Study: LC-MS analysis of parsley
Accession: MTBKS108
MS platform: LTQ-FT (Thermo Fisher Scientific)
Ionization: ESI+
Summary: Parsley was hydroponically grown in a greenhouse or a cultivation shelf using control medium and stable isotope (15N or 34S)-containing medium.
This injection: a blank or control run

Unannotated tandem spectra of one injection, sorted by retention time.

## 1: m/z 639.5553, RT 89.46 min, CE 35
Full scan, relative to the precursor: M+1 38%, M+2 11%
mz,intensity
369.3113,13
370.7557,9
387.2882,32
388.1148,9
389.3416,88
390.4113,30
404.9163,13
406.8738,66
407.9916,21
595.6474,10
611.8183,29
621.6395,100
622.5154,63
623.5119,10

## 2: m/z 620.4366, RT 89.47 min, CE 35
mz,intensity
208.9261,4
277.2682,11
279.0086,6
321.2133,8
409.2847,4
491.2227,18
559.1476,9
559.7982,4
573.6249,6
597.0300,4
601.5069,14
602.9615,71
603.5662,100
606.8168,4

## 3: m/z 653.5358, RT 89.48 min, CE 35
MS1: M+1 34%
mz,intensity
247.2117,3
323.3250,3
383.3481,4
387.3795,3
389.4237,2
401.3567,4
403.2341,5
406.9830,2
452.2709,2
579.7128,3
599.5502,2
635.6563,100
636.6241,62
637.7433,3

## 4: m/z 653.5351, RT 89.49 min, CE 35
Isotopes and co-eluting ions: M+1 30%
mz,intensity
265.1529,2
387.2879,3
389.2106,2
401.4403,3
403.4661,8
407.0866,5
443.2692,3
455.6591,3
599.6111,4
607.3288,3
617.5435,3
634.7643,10
635.6514,100
636.3345,3

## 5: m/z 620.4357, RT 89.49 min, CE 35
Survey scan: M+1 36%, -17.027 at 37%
mz,intensity
277.3036,7
279.1850,4
321.0995,3
408.8897,4
491.2431,10
515.4310,5
519.6115,3
545.5096,4
559.3392,5
574.1139,6
585.2280,5
601.5198,9
602.7646,17
603.4810,100

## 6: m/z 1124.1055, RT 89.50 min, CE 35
mz,intensity
393.6736,7
583.6034,8
660.2120,7
767.1189,9
857.3595,10
906.0013,13
919.2009,20
935.7537,9
951.4098,11
974.2437,8
1038.9431,8
1069.6666,10
1106.2290,17
1124.1096,100

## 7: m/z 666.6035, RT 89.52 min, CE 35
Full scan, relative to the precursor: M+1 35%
mz,intensity
358.0759,16
466.4256,13
560.0012,8
578.4158,9
593.2639,8
599.6725,12
606.5836,10
620.8845,9
621.5264,9
625.3209,12
630.3293,10
631.1929,9
648.4948,100
649.5550,12

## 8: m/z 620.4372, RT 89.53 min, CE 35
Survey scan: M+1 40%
mz,intensity
193.2227,2
279.0732,2
299.3483,2
321.3449,3
364.8835,2
422.8353,2
455.1750,2
491.3633,7
515.3090,4
559.5346,4
565.9509,2
574.2718,2
601.7531,6
603.2870,100

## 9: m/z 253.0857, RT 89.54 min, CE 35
mz,intensity
123.0985,9
128.9189,9
132.8577,6
151.0565,100
167.0714,8
175.1087,7
183.0482,8
195.0795,14
197.1078,22
207.2463,6
211.0296,14
217.2228,13
235.2765,55
238.1135,17

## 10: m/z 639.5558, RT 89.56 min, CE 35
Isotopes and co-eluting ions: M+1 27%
mz,intensity
219.2016,5
369.3052,11
371.3977,19
387.2666,24
388.4489,21
389.4229,68
406.5013,28
407.1979,15
583.5695,5
594.7084,6
611.6459,13
620.8297,29
621.5185,100
622.3759,5

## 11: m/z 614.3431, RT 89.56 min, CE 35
mz,intensity
282.2098,17
307.1038,19
351.6875,14
415.3234,17
566.0629,15
567.6400,57
568.6647,18
570.7884,14
571.5224,14
584.1151,14
585.7708,14
595.5709,41
596.4366,100
597.4655,59

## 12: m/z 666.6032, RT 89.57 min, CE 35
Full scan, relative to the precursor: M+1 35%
mz,intensity
283.2089,16
313.2964,12
328.0989,13
415.3256,21
531.2924,19
606.6813,29
608.2769,15
613.3470,20
617.5060,11
621.0792,34
630.3184,36
638.6132,10
648.5264,100
649.4246,75

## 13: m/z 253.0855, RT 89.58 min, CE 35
mz,intensity
128.9633,11
151.0714,100
152.0748,5
159.0280,5
165.1875,7
169.2064,8
195.1392,13
197.2394,9
211.1480,10
211.9295,10
217.2278,10
225.2315,14
235.1567,36
238.1875,6

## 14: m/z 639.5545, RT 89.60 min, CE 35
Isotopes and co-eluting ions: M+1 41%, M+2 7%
mz,intensity
219.0546,9
312.9782,7
369.3596,15
371.2926,23
387.2963,23
388.7603,29
405.1039,7
406.4367,11
407.0825,36
592.8375,7
611.6730,26
620.7573,18
621.4218,100
622.3180,11

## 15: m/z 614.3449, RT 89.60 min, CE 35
mz,intensity
307.3109,15
419.3461,14
463.0969,25
481.5157,12
509.3430,17
539.3561,13
554.2549,17
555.5107,33
567.7377,56
568.6157,17
591.8087,21
595.5115,94
596.4457,100
597.3470,50

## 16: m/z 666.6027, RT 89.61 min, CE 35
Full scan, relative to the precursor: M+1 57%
mz,intensity
427.3249,10
434.4524,10
451.5005,16
465.2503,13
530.5148,15
564.4808,11
607.9957,12
620.1835,13
621.4366,17
627.8770,12
629.6105,10
635.2995,15
648.4380,100
649.4269,25

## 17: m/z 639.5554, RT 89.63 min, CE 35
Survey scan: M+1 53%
mz,intensity
312.9136,15
369.2289,9
371.4023,26
387.2743,20
389.3020,70
405.4688,8
406.4302,15
407.1672,31
467.4172,8
593.2077,12
611.6572,25
620.9239,48
621.6186,100
622.5296,12

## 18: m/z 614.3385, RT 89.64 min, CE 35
mz,intensity
353.3610,19
365.3515,11
520.2937,10
539.4650,12
553.7061,15
554.6485,10
567.6622,47
569.4169,14
572.6212,12
577.5928,13
586.4355,11
595.5237,100
596.3914,82
597.2280,73

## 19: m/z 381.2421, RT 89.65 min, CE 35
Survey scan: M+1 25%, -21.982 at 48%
mz,intensity
209.1027,1
267.0281,2
293.1150,3
317.2962,2
322.3377,1
323.2734,3
335.3477,3
337.3469,1
340.0815,2
353.2503,2
363.1876,100
363.8951,3
371.3808,2

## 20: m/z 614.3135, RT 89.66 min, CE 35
mz,intensity
306.9064,15
315.3572,15
408.9134,14
509.3917,14
567.4862,29
569.3159,21
570.3207,12
571.6362,13
573.0960,14
578.6982,16
582.7939,15
595.4260,100
596.5054,82
597.4775,16

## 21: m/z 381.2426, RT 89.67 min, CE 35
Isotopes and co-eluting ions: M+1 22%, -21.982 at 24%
mz,intensity
199.1395,1
293.3046,3
294.9836,3
305.3683,2
308.2968,2
309.3338,2
321.0353,4
322.8871,5
334.1420,1
335.3130,3
339.1319,2
352.3548,2
363.2864,100
364.2998,1

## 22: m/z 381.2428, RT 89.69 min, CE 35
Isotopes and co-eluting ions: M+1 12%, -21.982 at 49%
mz,intensity
195.0866,1
280.2451,1
293.2605,2
307.2856,2
321.2264,3
322.3217,1
323.2765,4
335.2792,4
338.4053,1
339.3879,2
345.2767,1
352.8739,3
362.6979,21
363.4191,100

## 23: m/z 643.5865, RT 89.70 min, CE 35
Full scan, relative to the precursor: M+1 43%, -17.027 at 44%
mz,intensity
335.4098,13
487.4714,8
510.6102,9
527.6462,8
539.0170,9
541.5030,14
583.2567,21
597.0425,9
600.1852,8
610.1729,11
615.5963,8
624.6580,31
625.3801,100
626.6164,17

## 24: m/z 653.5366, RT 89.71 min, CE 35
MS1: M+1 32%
mz,intensity
265.3007,3
313.1317,2
323.2842,3
387.3791,2
389.3638,5
401.3466,4
403.3226,5
443.4194,5
535.2809,2
599.6705,4
600.7458,2
635.7087,100
636.6738,46
637.5630,2

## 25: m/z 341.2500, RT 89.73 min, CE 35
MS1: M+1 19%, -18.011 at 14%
mz,intensity
121.0488,2
135.0722,2
143.0914,2
169.0232,1
173.1510,3
183.0356,2
187.0566,2
245.2997,1
247.2573,4
299.2620,2
305.2683,3
313.3629,2
323.2708,100

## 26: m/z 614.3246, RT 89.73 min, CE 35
mz,intensity
282.3018,38
395.2865,14
462.8214,17
485.3392,15
543.0212,15
553.2971,15
561.6771,16
567.6535,75
568.8220,26
578.1437,26
595.5740,38
596.4689,100
597.2596,27
605.0156,22

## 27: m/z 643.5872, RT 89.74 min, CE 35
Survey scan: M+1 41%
mz,intensity
331.3920,14
389.3801,20
392.4338,8
453.4455,8
492.4437,9
527.7342,8
547.5333,10
560.7608,8
583.4062,13
585.3704,12
597.6732,24
624.5589,17
625.3878,100
634.0964,12

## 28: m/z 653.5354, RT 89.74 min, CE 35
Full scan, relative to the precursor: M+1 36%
mz,intensity
265.3076,4
323.3637,5
383.3342,4
389.0187,3
401.1418,3
406.8048,3
439.4508,3
443.5035,5
599.8113,4
600.5342,3
609.7989,3
635.6329,100
636.6479,66
637.3812,2

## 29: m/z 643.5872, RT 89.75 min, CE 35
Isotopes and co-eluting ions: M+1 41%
mz,intensity
362.9429,27
523.2386,23
546.5931,15
554.5870,16
563.3987,23
568.9422,16
585.6334,15
591.1481,17
594.4443,16
598.1668,18
599.5822,25
600.5593,15
626.4097,100
627.4454,54

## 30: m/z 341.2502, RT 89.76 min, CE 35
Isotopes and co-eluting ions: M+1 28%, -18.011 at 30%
mz,intensity
120.9525,2
135.1052,2
143.0412,1
159.0539,1
169.0763,1
173.1204,3
183.0586,2
187.0437,2
245.1930,2
247.2600,2
299.3064,1
305.3573,4
323.2725,100

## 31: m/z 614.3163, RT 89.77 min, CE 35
mz,intensity
303.0945,13
307.6719,21
407.6592,19
501.5441,13
520.9456,20
553.5424,28
567.6370,35
568.3425,25
570.8657,16
573.0934,17
593.9042,13
595.4329,63
596.4056,100
597.3657,42

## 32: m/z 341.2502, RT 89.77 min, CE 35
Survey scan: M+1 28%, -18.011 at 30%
mz,intensity
109.1403,3
111.0167,2
121.0532,2
123.1169,3
137.0875,2
175.0125,3
247.2675,3
282.7047,2
297.2582,2
301.2547,2
307.3486,5
324.2554,70
325.2973,100
326.1526,2

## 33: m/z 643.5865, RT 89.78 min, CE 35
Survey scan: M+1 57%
mz,intensity
299.3566,9
312.3632,39
451.6569,15
567.4840,18
597.3196,21
598.3110,8
602.3318,15
607.1497,19
608.6245,11
614.7543,8
624.7738,47
625.4421,100
626.4305,49
634.2681,9

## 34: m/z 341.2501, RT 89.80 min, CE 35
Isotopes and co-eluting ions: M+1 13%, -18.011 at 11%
mz,intensity
121.0338,2
135.0484,1
149.0780,1
159.0597,2
169.0024,2
173.0322,3
183.1119,2
187.1607,1
245.1720,2
247.2242,3
305.2580,5
313.3497,1
323.2427,100

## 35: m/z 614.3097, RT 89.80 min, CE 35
mz,intensity
282.3446,28
307.2996,40
447.3420,20
463.6750,22
509.5582,24
533.5912,17
547.6868,22
550.8238,21
567.7139,64
568.4327,20
578.8169,17
595.4437,69
596.5034,100
597.4243,49

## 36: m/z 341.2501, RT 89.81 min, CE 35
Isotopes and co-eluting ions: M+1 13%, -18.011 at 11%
mz,intensity
109.1169,3
111.0738,1
123.0203,4
174.0730,1
175.0368,3
211.0557,2
269.0875,1
282.3447,2
296.3342,3
297.3576,2
300.6793,2
307.3711,6
324.3385,66
325.2846,100

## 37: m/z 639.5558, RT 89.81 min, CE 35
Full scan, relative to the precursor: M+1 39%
mz,intensity
369.3841,28
371.2737,16
372.1618,19
387.2861,49
388.7596,37
389.3943,93
390.3726,37
406.3896,21
407.1572,53
594.2593,13
611.6343,17
621.6556,100
622.5226,86
623.2437,21

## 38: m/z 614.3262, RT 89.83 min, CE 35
mz,intensity
282.2298,13
283.3437,15
307.2872,21
308.6812,13
533.2794,13
553.5960,30
567.6102,40
568.5949,49
572.9920,15
582.4810,17
589.2697,14
595.3951,73
596.4120,100
597.4960,35

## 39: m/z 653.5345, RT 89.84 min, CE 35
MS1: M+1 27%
mz,intensity
265.2674,4
371.3478,2
383.4096,3
387.1065,3
389.3761,4
403.2929,2
406.8623,4
443.5421,3
509.1889,2
611.7631,2
617.7659,3
634.9713,25
635.6991,100
636.6544,5

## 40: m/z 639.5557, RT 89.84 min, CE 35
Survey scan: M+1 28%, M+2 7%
mz,intensity
205.1589,15
371.3929,27
372.3057,17
387.1929,40
388.2397,22
389.3715,100
390.3489,28
406.8537,69
407.8608,21
611.8124,30
612.6736,21
621.4996,100
622.4026,84
623.4398,25

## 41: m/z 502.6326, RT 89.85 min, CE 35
mz,intensity
302.2008,13
312.3347,10
318.7560,11
327.2760,11
359.4108,13
452.6618,19
456.3446,17
457.3392,10
458.5158,12
461.7916,15
466.4519,14
471.3751,13
484.4169,100
485.2085,76

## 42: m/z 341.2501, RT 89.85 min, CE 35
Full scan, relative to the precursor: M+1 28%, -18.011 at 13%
mz,intensity
109.0608,3
111.1515,2
120.9731,2
123.0974,3
137.0088,3
159.0437,2
173.1938,2
175.0753,3
247.2014,2
249.1896,2
307.3407,7
314.3801,19
324.3164,71
325.2738,100

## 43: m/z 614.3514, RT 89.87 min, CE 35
mz,intensity
283.2787,12
301.1152,14
331.8137,17
397.4072,21
496.0983,16
555.4980,24
567.6511,66
569.0108,22
572.5729,19
579.1628,35
582.1242,16
595.7482,87
596.4442,100
597.5045,47

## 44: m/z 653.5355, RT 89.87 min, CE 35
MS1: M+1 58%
mz,intensity
323.2882,2
383.3986,3
387.1158,3
389.4591,3
401.1553,5
403.4469,5
407.1005,3
439.4908,2
455.4450,2
599.5623,2
616.8434,2
634.9581,23
635.6442,100
636.5222,3

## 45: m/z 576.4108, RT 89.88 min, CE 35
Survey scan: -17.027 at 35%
mz,intensity
265.0812,4
277.2288,6
309.1957,2
321.0942,2
364.3289,3
447.1680,9
471.4763,3
515.4379,4
517.7433,5
540.6406,5
556.9733,3
557.7628,14
558.8323,38
559.5005,100

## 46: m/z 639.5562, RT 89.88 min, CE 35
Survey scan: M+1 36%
mz,intensity
369.2364,26
371.3596,36
387.2431,60
388.8892,32
390.3774,27
406.3087,30
406.9648,65
407.7169,28
467.7369,12
611.5699,29
612.6130,21
621.5623,100
622.4821,100
623.5233,21

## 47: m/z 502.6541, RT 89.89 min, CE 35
mz,intensity
281.2314,11
442.4766,10
452.4167,14
453.8690,11
456.1075,21
461.5435,19
465.9497,18
467.7115,19
471.2330,24
478.5827,12
481.8116,13
484.4670,89
485.3958,100
486.0274,16

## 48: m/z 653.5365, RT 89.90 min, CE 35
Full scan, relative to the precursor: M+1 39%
mz,intensity
323.2755,5
383.4684,3
387.3514,3
389.3325,4
401.3058,3
403.4819,5
406.8179,2
443.3150,2
592.8053,2
607.9869,2
617.0071,3
634.7394,13
635.6572,100
636.3267,3

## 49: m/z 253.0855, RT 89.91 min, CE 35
mz,intensity
123.0323,7
128.9147,14
136.8272,7
151.0883,100
152.0514,8
179.1879,7
185.1519,6
195.0366,12
207.0619,9
211.1557,14
217.1818,8
225.1327,20
235.1440,50
238.0007,14

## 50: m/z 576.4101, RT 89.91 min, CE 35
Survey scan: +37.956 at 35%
mz,intensity
265.1026,3
277.2224,7
321.2088,1
403.3470,1
447.2078,11
471.5527,3
514.5168,1
515.3075,1
517.6135,1
530.1501,2
532.5491,1
557.8632,5
559.2777,100
567.4210,2

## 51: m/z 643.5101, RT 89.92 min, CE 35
mz,intensity
286.9856,5
312.2604,7
392.4406,8
471.9077,5
509.5905,8
562.5458,5
567.3119,7
597.2733,12
607.3438,7
608.7556,5
611.2392,6
614.7520,6
625.2985,100
643.5189,35

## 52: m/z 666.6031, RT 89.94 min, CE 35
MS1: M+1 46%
mz,intensity
363.2558,6
448.6592,5
510.4193,6
566.9492,6
594.5534,11
603.2033,10
605.9993,7
620.2126,6
621.4199,9
624.7259,10
631.6769,7
636.6043,8
648.3613,100
649.2505,12

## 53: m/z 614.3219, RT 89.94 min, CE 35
mz,intensity
283.1965,14
365.2648,14
367.3002,20
411.2173,15
508.4042,12
509.5727,13
533.2625,11
567.6428,29
568.7805,11
572.9371,15
582.0385,20
595.4551,100
596.4770,89
597.5151,50

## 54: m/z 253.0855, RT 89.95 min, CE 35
mz,intensity
129.0510,7
151.0154,100
152.0689,7
166.9776,7
175.1904,9
193.0376,12
195.1429,7
197.0810,7
211.1464,18
217.1300,12
225.0988,30
234.2607,7
235.2271,51
238.1449,23

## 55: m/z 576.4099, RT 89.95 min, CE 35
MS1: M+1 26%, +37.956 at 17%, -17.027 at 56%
mz,intensity
177.0096,1
277.2451,5
321.2155,3
365.1625,2
447.2956,10
471.3608,2
515.2674,3
516.0855,2
529.6154,1
541.4594,2
548.8061,2
557.6063,4
558.7446,25
559.4312,100

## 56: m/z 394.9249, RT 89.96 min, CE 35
mz,intensity
253.0500,6
291.2257,5
293.8289,6
307.3109,5
337.1431,19
348.3143,62
349.3668,30
350.8333,7
352.4140,7
358.1306,6
359.2484,6
367.2390,8
376.4299,43
377.4274,100

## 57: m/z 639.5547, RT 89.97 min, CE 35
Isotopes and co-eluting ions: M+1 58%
mz,intensity
219.1346,6
313.1107,6
319.3039,6
369.2424,11
371.4496,11
386.4197,7
387.2780,20
388.8020,14
389.4523,39
406.8853,39
611.6981,24
620.8693,23
621.6078,100
622.6214,9

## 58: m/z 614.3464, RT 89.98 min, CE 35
mz,intensity
282.3257,10
283.2929,22
284.2507,10
307.3290,14
412.9911,11
515.2670,18
546.5604,12
567.3890,44
569.7126,18
577.9031,17
579.2325,24
595.3676,63
596.3060,100
597.2225,44

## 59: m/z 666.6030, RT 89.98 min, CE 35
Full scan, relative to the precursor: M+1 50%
mz,intensity
336.2458,18
349.4086,28
423.4213,18
500.3834,18
604.2662,26
606.5848,43
607.5562,31
609.5444,19
620.6307,33
622.3354,40
630.4622,19
647.9999,38
648.7639,100
649.4924,85

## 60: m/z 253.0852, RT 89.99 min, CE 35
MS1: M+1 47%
mz,intensity
129.1568,7
150.9926,100
154.9845,8
169.0567,11
176.9596,8
179.1111,9
183.1296,8
195.1777,9
207.1712,7
212.0917,7
217.1725,15
225.1134,16
235.1407,35
238.1059,24

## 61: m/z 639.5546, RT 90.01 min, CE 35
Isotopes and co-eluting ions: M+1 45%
mz,intensity
205.0217,7
313.1009,10
369.2913,11
371.2764,14
387.1308,22
389.3630,71
406.8727,57
581.2501,6
602.3928,9
603.4835,6
611.5275,24
620.7914,23
621.5887,100
622.6992,9

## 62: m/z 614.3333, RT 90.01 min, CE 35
mz,intensity
265.1305,14
305.3783,14
423.3323,18
493.6914,16
539.4056,20
551.4673,20
567.6506,74
568.5189,40
575.9996,16
578.1930,25
582.9112,18
595.6428,100
596.4379,97
597.4738,31

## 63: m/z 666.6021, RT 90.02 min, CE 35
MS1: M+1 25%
mz,intensity
296.1808,16
378.3998,16
448.8619,22
509.2970,19
592.6298,15
603.3535,17
606.1407,36
607.7149,20
622.6000,16
635.6222,20
648.3996,100
649.3508,62
650.2497,32
657.2465,34

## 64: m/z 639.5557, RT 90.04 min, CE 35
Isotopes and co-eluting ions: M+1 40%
mz,intensity
219.0589,6
249.2388,4
254.9738,7
369.3136,12
371.1227,22
387.2788,22
389.3433,42
406.3535,7
406.9535,30
553.4527,7
594.4463,5
611.5556,22
621.4576,100
622.3964,9

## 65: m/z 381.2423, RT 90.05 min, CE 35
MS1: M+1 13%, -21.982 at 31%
mz,intensity
267.1517,1
293.2730,3
305.3723,2
319.1465,3
321.3833,5
322.3388,1
323.3593,4
327.2458,1
335.3371,5
339.8157,2
351.6798,1
353.0404,2
363.3814,100
371.7560,4

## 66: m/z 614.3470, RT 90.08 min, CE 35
mz,intensity
282.3022,16
307.1732,13
394.8074,20
417.3685,16
462.5358,17
479.0590,15
483.3720,14
509.6520,35
555.1931,17
567.5620,90
568.8260,40
595.5168,90
596.3066,100
597.6822,38

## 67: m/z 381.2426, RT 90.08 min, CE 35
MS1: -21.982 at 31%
mz,intensity
223.1671,2
241.1425,1
305.3551,1
307.3028,2
321.2618,3
322.3869,1
323.1893,3
324.6501,2
334.2634,1
335.3585,2
339.8871,2
345.2143,2
363.3405,100
372.3947,2

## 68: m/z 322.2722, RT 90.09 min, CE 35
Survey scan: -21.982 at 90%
mz,intensity
135.0947,11
149.0495,15
151.1521,12
153.0083,14
233.2032,19
239.2796,9
248.1639,13
266.1883,29
276.2820,37
279.2826,10
281.3035,30
304.2262,100
305.3158,47
307.0881,9

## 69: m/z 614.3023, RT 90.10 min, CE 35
mz,intensity
370.1893,15
410.7416,18
509.3447,23
523.7682,15
555.2650,15
567.9128,42
568.7724,15
569.5270,16
582.4943,19
585.4219,12
595.4131,39
596.3069,100
597.3105,34
605.2429,12

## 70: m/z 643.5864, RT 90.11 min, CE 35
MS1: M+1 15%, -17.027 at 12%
mz,intensity
331.3957,16
337.0704,18
389.3710,16
415.6915,30
513.3521,18
526.2620,18
555.1448,20
596.9687,45
606.8918,27
607.7289,17
611.5069,19
624.9874,100
625.7352,71
626.3849,37

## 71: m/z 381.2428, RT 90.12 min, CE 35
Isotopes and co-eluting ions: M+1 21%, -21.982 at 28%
mz,intensity
195.2017,1
209.0075,2
253.1912,1
281.1708,1
292.9714,1
295.2393,1
307.3624,1
321.2560,3
322.2596,2
323.1931,2
345.3045,2
361.1514,1
362.3861,6
363.3800,100

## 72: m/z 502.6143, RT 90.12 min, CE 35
mz,intensity
180.8491,16
302.7144,10
388.9882,19
426.3260,19
440.3476,11
442.4870,16
453.3628,15
456.4682,13
467.0849,19
471.3485,31
474.3564,12
484.3096,64
485.3704,100
493.2376,11

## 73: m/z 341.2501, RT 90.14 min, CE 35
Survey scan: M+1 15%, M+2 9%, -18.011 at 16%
mz,intensity
121.1123,2
135.0654,1
143.0091,1
149.0019,1
169.0433,2
173.0998,3
183.0038,2
187.0971,2
245.2767,2
247.3036,3
299.2933,1
305.3356,4
313.3356,1
323.2901,100

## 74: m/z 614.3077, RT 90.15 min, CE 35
mz,intensity
219.1861,11
283.2540,11
307.2741,19
441.5274,11
492.0839,13
509.0801,27
567.5483,69
568.3618,22
579.0070,18
585.7295,13
595.4435,81
596.4360,100
597.3386,38
605.6347,11

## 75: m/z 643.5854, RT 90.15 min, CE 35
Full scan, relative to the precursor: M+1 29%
mz,intensity
265.0313,25
312.2734,27
365.1378,20
389.3959,43
409.1644,40
467.7266,15
555.1974,16
567.8008,18
585.4850,35
597.3112,35
611.0582,14
624.6672,57
625.4434,100
626.5336,48

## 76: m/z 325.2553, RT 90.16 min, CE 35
mz,intensity
109.0075,6
129.0457,4
157.1012,9
169.1601,4
171.0207,4
185.1097,4
247.1793,20
267.1449,5
268.1656,30
269.2663,100
279.3004,4
281.1372,4
289.1689,8
307.2186,69

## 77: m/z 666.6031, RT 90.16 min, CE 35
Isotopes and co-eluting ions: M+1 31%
mz,intensity
421.4108,15
431.1967,15
457.6982,11
479.2625,21
493.3573,19
537.2235,13
579.5211,13
607.4819,28
621.5494,14
631.1297,21
631.8918,23
648.9750,26
649.6224,100
650.5748,17

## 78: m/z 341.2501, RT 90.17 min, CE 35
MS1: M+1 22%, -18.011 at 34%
mz,intensity
109.0878,1
121.0517,2
135.0659,2
142.9936,2
148.9802,1
169.0046,1
173.0365,2
183.1051,1
187.0213,2
245.1906,1
299.3669,2
305.3421,4
313.3230,2
323.2591,100

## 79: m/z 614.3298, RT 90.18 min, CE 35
mz,intensity
197.2305,16
222.0632,14
283.2430,21
409.2477,14
443.5431,16
462.9649,14
540.6425,15
554.4929,13
555.3785,27
567.8536,98
581.7534,16
595.4526,100
596.4799,83
597.2422,22

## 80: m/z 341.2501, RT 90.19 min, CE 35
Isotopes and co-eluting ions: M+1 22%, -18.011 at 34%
mz,intensity
108.9300,5
123.1176,3
135.0021,2
137.0732,3
175.0733,3
248.2245,1
249.1865,4
296.3529,2
301.2220,3
306.1834,3
307.2924,7
315.3455,4
324.2774,63
325.2834,100

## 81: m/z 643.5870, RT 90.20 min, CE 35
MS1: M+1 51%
mz,intensity
331.2745,31
389.3157,25
433.4484,14
451.4199,19
555.3259,29
562.5991,14
571.7038,16
598.7833,19
599.5015,17
602.5540,19
611.6965,21
624.7136,100
625.6166,90
626.5089,71

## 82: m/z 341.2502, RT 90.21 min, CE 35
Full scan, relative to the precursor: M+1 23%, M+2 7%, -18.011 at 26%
mz,intensity
121.0126,2
135.1301,3
143.1352,1
159.0676,2
169.0942,1
173.1216,3
183.0436,1
187.1473,2
205.0823,1
245.2553,2
247.2169,4
295.1938,1
299.0555,1
323.2803,100

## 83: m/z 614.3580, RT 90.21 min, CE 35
mz,intensity
221.0504,15
372.2269,17
497.5469,21
509.5964,15
531.4713,15
553.4905,27
555.1382,29
567.6893,33
568.3539,26
573.1794,14
586.5765,13
595.5442,88
596.4611,100
597.4199,59

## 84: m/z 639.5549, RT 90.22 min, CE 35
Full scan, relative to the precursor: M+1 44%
mz,intensity
369.3403,14
371.4478,24
387.1579,35
389.3886,68
390.2830,14
406.3380,22
407.0558,63
408.1151,20
594.2757,16
611.6926,24
612.5728,13
621.5574,100
622.5661,89
623.4195,12

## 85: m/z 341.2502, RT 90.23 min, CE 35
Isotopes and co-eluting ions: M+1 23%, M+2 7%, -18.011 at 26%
mz,intensity
109.1003,3
123.0963,3
135.1476,2
161.0751,1
165.0294,1
175.0948,2
247.2415,2
249.2762,2
281.1909,1
301.2957,6
306.1683,2
307.3065,6
324.2884,59
325.3602,100

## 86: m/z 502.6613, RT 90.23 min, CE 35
mz,intensity
233.0645,11
280.2858,9
361.3368,10
363.1746,10
428.2283,12
456.1868,29
467.0442,9
470.8460,12
471.5058,12
473.2322,16
481.2370,10
483.7231,18
484.5237,100
485.4372,44

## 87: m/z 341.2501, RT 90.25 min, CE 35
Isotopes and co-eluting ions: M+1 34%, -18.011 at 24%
mz,intensity
109.1352,3
135.1015,2
137.1264,2
168.8491,2
174.0929,2
175.0489,3
249.2221,2
296.3441,2
301.1791,4
307.2299,8
314.3190,19
315.3734,6
324.3180,51
325.2957,100

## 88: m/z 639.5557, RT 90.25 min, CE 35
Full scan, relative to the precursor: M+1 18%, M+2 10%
mz,intensity
204.9596,10
369.2547,15
371.3845,15
387.3182,44
389.1769,100
390.2931,19
406.9505,76
407.9091,15
611.6916,26
612.6654,12
621.0927,11
621.7022,57
622.6019,46
623.3810,14

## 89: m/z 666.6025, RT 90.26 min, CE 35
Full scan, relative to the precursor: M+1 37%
mz,intensity
233.0235,18
365.3005,15
389.3063,18
439.4874,35
457.2906,25
467.2822,22
593.6163,32
621.7090,28
622.5106,20
623.6284,22
624.6427,15
631.3840,18
648.9288,79
649.6844,100

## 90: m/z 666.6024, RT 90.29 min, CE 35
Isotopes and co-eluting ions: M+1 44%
mz,intensity
389.3486,7
417.3475,7
439.4174,16
507.6164,7
537.4462,9
547.9090,9
579.4667,7
607.4363,13
621.1630,12
623.8391,9
631.4810,7
644.4802,8
649.5313,100
650.6932,21

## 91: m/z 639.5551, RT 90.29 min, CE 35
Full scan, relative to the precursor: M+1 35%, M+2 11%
mz,intensity
205.0034,13
369.4576,9
371.3937,34
372.3574,10
387.2901,36
389.3106,100
390.3658,21
406.4855,34
407.1055,50
408.1171,14
611.6157,29
621.6401,86
622.5834,66
623.5522,13
